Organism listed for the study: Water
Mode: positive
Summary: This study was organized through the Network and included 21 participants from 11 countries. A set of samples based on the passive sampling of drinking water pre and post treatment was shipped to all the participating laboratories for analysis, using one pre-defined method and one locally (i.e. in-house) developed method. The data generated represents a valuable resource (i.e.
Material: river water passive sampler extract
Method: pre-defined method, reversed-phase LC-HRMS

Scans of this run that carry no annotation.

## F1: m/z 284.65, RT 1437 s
m=55.051 h=375
m=57.067 h=596
m=57.071 h=276
m=67.053 h=294
m=69.068 h=523
m=69.072 h=267
m=71.085 h=358
m=81.068 h=219
m=89.057 h=999
m=109.097 h=229
m=133.084 h=666
m=133.087 h=336
m=201.042 h=351
m=201.046 h=354
m=250.963 h=294
m=250.967 h=362
m=250.972 h=215
m=266.989 h=210
m=266.998 h=366
m=279.085 h=209
m=279.092 h=458
m=279.102 h=236

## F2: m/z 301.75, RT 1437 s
m=55.051 h=52
m=55.053 h=67
m=57.067 h=83
m=57.069 h=71
m=57.071 h=55
m=69.068 h=71
m=71.086 h=60
m=91.051 h=96
m=91.055 h=76
m=95.083 h=70
m=109.097 h=79
m=119.081 h=63
m=123.115 h=60
m=135.041 h=460
m=135.044 h=514
m=161.094 h=999
m=164.919 h=72
m=177.049 h=78
m=177.054 h=79
m=180.895 h=55
m=184.887 h=66
m=294.243 h=53

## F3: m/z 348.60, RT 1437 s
m=57.067 h=374
m=69.067 h=354
m=73.046 h=222
m=81.069 h=217
m=89.057 h=264
m=89.061 h=231
m=95.087 h=219
m=98.983 h=303
m=192.097 h=306
m=210.105 h=999
m=210.111 h=885
m=326.956 h=308
m=326.964 h=464
m=326.971 h=263
m=326.977 h=240
m=327.068 h=352
m=327.073 h=502
m=327.081 h=607
m=327.965 h=254
m=328.084 h=196
m=328.962 h=287
m=331.212 h=235

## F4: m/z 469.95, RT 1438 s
m=89.058 h=245
m=133.084 h=201
m=164.915 h=146
m=180.891 h=101
m=184.887 h=105
m=283.174 h=175
m=387.121 h=216
m=443.182 h=354
m=443.324 h=167
m=444.179 h=177
m=457.346 h=999
m=458.343 h=232
m=458.355 h=285
m=459.173 h=138
m=459.185 h=158

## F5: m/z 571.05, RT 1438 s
m=89.058 h=818
m=133.085 h=999
m=164.915 h=150
m=177.110 h=375
m=327.203 h=633
m=371.226 h=292
m=415.254 h=179
m=443.179 h=261
m=499.246 h=723
m=500.235 h=222
m=515.257 h=174
m=517.352 h=644
m=518.352 h=200
m=531.251 h=149
m=545.403 h=284
m=546.410 h=148
m=555.309 h=356
m=556.312 h=181
m=561.383 h=261

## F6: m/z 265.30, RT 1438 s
m=55.053 h=49
m=57.068 h=225
m=67.055 h=30
m=69.067 h=48
m=69.069 h=65
m=71.084 h=76
m=74.059 h=42
m=81.068 h=30
m=88.074 h=96
m=95.084 h=33
m=102.088 h=95
m=107.083 h=33
m=116.106 h=40
m=119.082 h=30
m=158.152 h=57
m=158.156 h=49
m=158.159 h=31
m=256.263 h=999
m=256.286 h=37
m=257.253 h=47
m=257.264 h=109
m=257.269 h=114

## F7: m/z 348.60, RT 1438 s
m=57.068 h=336
m=69.068 h=244
m=73.045 h=251
m=95.083 h=230
m=109.097 h=166
m=109.100 h=250
m=164.917 h=256
m=164.923 h=239
m=184.885 h=162
m=192.095 h=253
m=203.053 h=193
m=210.109 h=999
m=324.332 h=242
m=326.956 h=194
m=326.964 h=441
m=326.974 h=241
m=327.078 h=516
m=327.083 h=321
m=327.088 h=235
m=328.082 h=230
m=328.955 h=174
m=328.962 h=216

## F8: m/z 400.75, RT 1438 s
m=109.100 h=357
m=164.917 h=417
m=164.921 h=497
m=180.889 h=299
m=180.895 h=301
m=184.887 h=513
m=283.254 h=343
m=283.261 h=999
m=283.266 h=794
m=311.289 h=452
m=311.294 h=632
m=311.301 h=494
m=312.293 h=297
m=327.081 h=914
m=369.120 h=374
m=369.128 h=324
m=382.437 h=318
m=382.443 h=322
m=388.396 h=293
m=395.248 h=410
m=399.179 h=633
m=399.185 h=433

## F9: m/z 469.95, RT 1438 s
m=133.085 h=132
m=164.917 h=125
m=184.889 h=99
m=283.174 h=105
m=387.116 h=378
m=443.177 h=604
m=443.333 h=133
m=444.179 h=171
m=444.342 h=95
m=447.344 h=97
m=457.340 h=999
m=458.356 h=289
m=459.173 h=170
m=459.357 h=100

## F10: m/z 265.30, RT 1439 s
m=55.053 h=82
m=57.069 h=262
m=57.071 h=150
m=69.068 h=63
m=69.071 h=50
m=71.084 h=177
m=71.086 h=63
m=74.059 h=62
m=81.068 h=49
m=88.073 h=142
m=88.077 h=99
m=95.087 h=50
m=102.088 h=87
m=109.101 h=44
m=116.106 h=52
m=158.152 h=57
m=241.066 h=53
m=256.266 h=999
m=256.293 h=44
m=257.258 h=74
m=257.262 h=174
m=257.278 h=51

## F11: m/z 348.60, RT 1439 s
m=57.067 h=258
m=57.069 h=182
m=83.083 h=229
m=89.057 h=185
m=98.982 h=204
m=164.914 h=194
m=164.923 h=243
m=192.099 h=200
m=203.049 h=212
m=210.103 h=424
m=210.107 h=999
m=210.113 h=756
m=210.119 h=181
m=326.967 h=352
m=326.972 h=352
m=327.073 h=545
m=327.083 h=322
m=327.088 h=255
m=327.965 h=236
m=328.960 h=180
m=331.214 h=224
m=340.398 h=230

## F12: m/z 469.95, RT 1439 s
m=89.058 h=162
m=133.084 h=204
m=164.917 h=169
m=283.176 h=158
m=387.113 h=329
m=388.116 h=160
m=443.174 h=476
m=443.336 h=166
m=444.173 h=122
m=444.185 h=174
m=457.346 h=999
m=458.356 h=310
m=459.179 h=194

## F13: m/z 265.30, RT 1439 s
m=55.052 h=44
m=55.056 h=38
m=57.068 h=302
m=57.070 h=157
m=69.069 h=63
m=71.084 h=101
m=71.087 h=65
m=74.060 h=59
m=81.068 h=31
m=88.073 h=141
m=95.085 h=48
m=102.087 h=79
m=102.090 h=85
m=102.094 h=40
m=116.103 h=39
m=116.106 h=54
m=158.152 h=80
m=158.156 h=56
m=256.264 h=999
m=256.286 h=88
m=256.295 h=39
m=257.267 h=131

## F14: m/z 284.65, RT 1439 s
m=55.053 h=408
m=57.067 h=817
m=67.053 h=266
m=69.067 h=495
m=81.067 h=373
m=83.083 h=279
m=89.056 h=999
m=93.068 h=299
m=95.084 h=362
m=107.083 h=323
m=109.098 h=308
m=119.084 h=267
m=133.082 h=522
m=164.917 h=292
m=201.048 h=757
m=250.965 h=659
m=266.996 h=661
m=268.970 h=320
m=268.986 h=266
m=279.090 h=575
m=282.275 h=332
m=282.286 h=463

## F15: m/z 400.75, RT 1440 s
m=89.054 h=424
m=89.058 h=644
m=109.097 h=486
m=119.082 h=380
m=164.917 h=803
m=164.925 h=441
m=184.884 h=466
m=184.889 h=588
m=283.259 h=999
m=283.264 h=973
m=283.271 h=392
m=311.289 h=974
m=311.297 h=986
m=327.078 h=856
m=327.083 h=731
m=327.089 h=408
m=328.092 h=404
m=369.120 h=555
m=382.437 h=416
m=382.443 h=470
m=399.179 h=578
m=399.185 h=386

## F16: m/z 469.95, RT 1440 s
m=89.058 h=104
m=133.085 h=103
m=164.921 h=95
m=184.887 h=74
m=283.169 h=116
m=387.116 h=216
m=388.119 h=75
m=443.177 h=337
m=443.319 h=89
m=443.342 h=97
m=444.179 h=117
m=444.191 h=90
m=447.345 h=87
m=457.349 h=999
m=457.376 h=104
m=458.344 h=202
m=459.174 h=187

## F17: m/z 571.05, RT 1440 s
m=133.089 h=253
m=164.917 h=373
m=184.887 h=255
m=499.240 h=999
m=500.245 h=428
m=515.263 h=273
m=517.346 h=948
m=518.365 h=315
m=531.242 h=377
m=531.394 h=348
m=545.400 h=450
m=546.407 h=276
m=547.231 h=314
m=555.306 h=345
m=561.376 h=444

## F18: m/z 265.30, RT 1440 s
m=55.052 h=48
m=57.068 h=306
m=67.052 h=35
m=69.068 h=52
m=71.084 h=126
m=74.061 h=37
m=81.067 h=39
m=81.070 h=36
m=83.083 h=41
m=83.085 h=39
m=88.074 h=136
m=88.079 h=36
m=95.081 h=36
m=102.088 h=116
m=116.105 h=60
m=158.150 h=73
m=158.154 h=86
m=256.264 h=999
m=256.284 h=67
m=257.258 h=73
m=257.264 h=147
m=257.276 h=88

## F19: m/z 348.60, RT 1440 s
m=57.067 h=288
m=57.069 h=259
m=83.084 h=261
m=109.098 h=266
m=121.099 h=252
m=164.917 h=239
m=192.097 h=262
m=192.101 h=272
m=203.053 h=239
m=210.109 h=999
m=210.113 h=968
m=210.117 h=372
m=326.959 h=366
m=326.967 h=479
m=326.977 h=298
m=327.066 h=347
m=327.071 h=377
m=327.078 h=674
m=327.086 h=528
m=327.091 h=270
m=328.079 h=229
m=328.087 h=308

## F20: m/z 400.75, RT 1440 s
m=57.068 h=279
m=164.919 h=498
m=180.889 h=254
m=184.884 h=335
m=184.887 h=290
m=283.261 h=999
m=284.264 h=252
m=311.284 h=330
m=311.292 h=495
m=311.297 h=732
m=327.066 h=352
m=327.071 h=491
m=327.076 h=634
m=327.081 h=762
m=327.086 h=418
m=369.128 h=272
m=369.133 h=242
m=382.440 h=289
m=383.325 h=264
m=399.168 h=288
m=399.176 h=276
m=399.182 h=364

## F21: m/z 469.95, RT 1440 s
m=89.060 h=100
m=133.082 h=110
m=164.919 h=95
m=283.172 h=116
m=387.116 h=249
m=388.116 h=83
m=443.183 h=325
m=443.336 h=126
m=444.179 h=125
m=457.349 h=999
m=458.347 h=237
m=459.177 h=140

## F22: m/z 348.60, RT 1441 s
m=57.067 h=253
m=73.044 h=243
m=89.056 h=262
m=89.060 h=201
m=98.981 h=189
m=109.098 h=220
m=164.917 h=209
m=184.885 h=189
m=192.093 h=266
m=192.099 h=187
m=210.109 h=999
m=210.115 h=586
m=326.961 h=394
m=326.969 h=312
m=327.076 h=605
m=327.962 h=191
m=327.967 h=213
m=328.079 h=249
m=328.957 h=189
m=331.207 h=178
m=332.329 h=183
m=338.337 h=188

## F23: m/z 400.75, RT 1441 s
m=57.068 h=308
m=89.058 h=331
m=109.097 h=264
m=133.084 h=522
m=149.019 h=359
m=164.919 h=441
m=171.135 h=867
m=184.885 h=320
m=283.259 h=645
m=283.264 h=913
m=311.289 h=546
m=311.297 h=893
m=327.066 h=325
m=327.076 h=999
m=327.083 h=634
m=327.088 h=389
m=369.117 h=338
m=369.125 h=364
m=369.141 h=274
m=382.440 h=271
m=385.234 h=282
m=399.176 h=367

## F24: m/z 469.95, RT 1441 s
m=57.068 h=91
m=89.057 h=99
m=133.082 h=91
m=164.917 h=156
m=184.885 h=95
m=239.152 h=78
m=283.172 h=96
m=387.116 h=311
m=388.119 h=76
m=443.171 h=367
m=443.215 h=126
m=443.322 h=82
m=443.336 h=110
m=444.179 h=102
m=457.349 h=999
m=458.350 h=381
m=459.177 h=152
m=459.300 h=70

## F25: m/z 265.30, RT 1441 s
m=55.052 h=90
m=55.055 h=59
m=57.068 h=327
m=69.068 h=54
m=71.080 h=41
m=71.085 h=100
m=74.055 h=42
m=74.058 h=65
m=81.069 h=45
m=83.083 h=44
m=88.074 h=137
m=95.084 h=41
m=102.088 h=120
m=105.069 h=43
m=116.102 h=40
m=116.108 h=47
m=158.152 h=58
m=256.261 h=999
m=256.266 h=943
m=256.293 h=55
m=257.267 h=181
m=257.276 h=67

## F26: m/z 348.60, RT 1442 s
m=57.069 h=290
m=69.068 h=320
m=73.049 h=213
m=98.982 h=261
m=109.098 h=264
m=164.917 h=220
m=192.093 h=224
m=192.097 h=284
m=192.103 h=229
m=203.051 h=256
m=203.055 h=226
m=210.109 h=999
m=324.327 h=258
m=326.959 h=417
m=326.964 h=377
m=326.969 h=258
m=326.974 h=324
m=327.076 h=634
m=327.088 h=222
m=331.207 h=218
m=337.256 h=221
m=341.269 h=232

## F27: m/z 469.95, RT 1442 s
m=57.069 h=85
m=164.919 h=103
m=387.110 h=222
m=441.252 h=72
m=441.270 h=77
m=443.174 h=370
m=443.189 h=297
m=443.327 h=92
m=444.173 h=97
m=447.365 h=77
m=457.313 h=81
m=457.352 h=999
m=458.359 h=250
m=459.177 h=134

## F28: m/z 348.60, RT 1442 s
m=57.069 h=297
m=81.068 h=233
m=83.084 h=219
m=95.084 h=296
m=121.099 h=243
m=164.919 h=322
m=184.889 h=311
m=192.095 h=334
m=203.051 h=340
m=210.099 h=243
m=210.105 h=982
m=210.109 h=999
m=210.119 h=290
m=326.962 h=574
m=326.967 h=499
m=326.974 h=284
m=327.066 h=315
m=327.073 h=519
m=327.078 h=470
m=327.970 h=322
m=328.082 h=223
m=340.395 h=257

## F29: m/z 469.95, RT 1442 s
m=164.914 h=123
m=387.119 h=222
m=388.114 h=72
m=441.252 h=119
m=443.180 h=399
m=443.328 h=99
m=444.173 h=107
m=457.316 h=76
m=457.344 h=999
m=458.350 h=229
m=459.177 h=141

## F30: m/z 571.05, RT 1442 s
m=133.085 h=502
m=164.919 h=334
m=180.897 h=309
m=327.203 h=313
m=499.247 h=999
m=500.235 h=349
m=515.276 h=297
m=517.346 h=636
m=531.232 h=384
m=531.261 h=380
m=531.384 h=327
m=532.258 h=306
m=533.334 h=278
m=545.403 h=694
m=547.231 h=293
m=555.309 h=505
m=561.376 h=472
